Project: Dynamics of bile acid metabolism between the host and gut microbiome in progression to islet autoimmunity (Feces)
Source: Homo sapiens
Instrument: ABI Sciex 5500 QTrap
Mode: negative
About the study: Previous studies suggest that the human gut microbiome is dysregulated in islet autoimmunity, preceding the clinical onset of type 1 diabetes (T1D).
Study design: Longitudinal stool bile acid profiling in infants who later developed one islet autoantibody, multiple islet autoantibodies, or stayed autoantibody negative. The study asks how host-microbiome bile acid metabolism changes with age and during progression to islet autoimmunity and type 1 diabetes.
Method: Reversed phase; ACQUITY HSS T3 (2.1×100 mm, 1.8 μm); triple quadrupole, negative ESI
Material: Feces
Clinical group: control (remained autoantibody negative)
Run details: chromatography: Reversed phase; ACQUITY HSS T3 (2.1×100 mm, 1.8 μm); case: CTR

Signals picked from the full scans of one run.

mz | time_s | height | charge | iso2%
389.200 | 630 | 1.2e3 | - | -
395.300 | 635 | 1.7e5 | - | -
391.300 | 636 | 6.7e6 | - | -
391.304 | 637 | 6.6e6 | - | -
391.305 | 637 | 6.5e6 | - | -
347.100 | 644 | 2.8e2 | - | -
74.002 | 661 | 2.8e2 | - | -
391.303 | 663 | 1.2e5 | - | -
391.300 | 663 | 1.2e5 | - | -
391.305 | 663 | 1.2e5 | - | -
347.100 | 670 | 1.2e4 | - | -
343.200 | 672 | 2.1e6 | - | -
74.002 | 680 | 3.7e4 | - | -
347.100 | 697 | 5.8e1 | - | -
389.300 | 712 | 8.7e5 | - | -
391.307 | 712 | 4.1e5 | - | -
391.306 | 712 | 4.0e5 | - | -
391.307 | 751 | 8.0e3 | - | -
389.300 | 764 | 2.7e4 | - | -
395.302 | 853 | 5.4e4 | - | -
391.302 | 854 | 2.0e6 | - | -
395.301 | 854 | 8.1e4 | - | -
391.301 | 855 | 4.2e5 | - | -
395.301 | 881 | 1.7e5 | - | -
395.302 | 881 | 1.0e5 | - | -
391.302 | 883 | 8.6e4 | - | -
391.301 | 883 | 2.2e4 | - | -
379.300 | 1055 | 2.6e5 | - | -
375.300 | 1057 | 5.6e4 | - | -
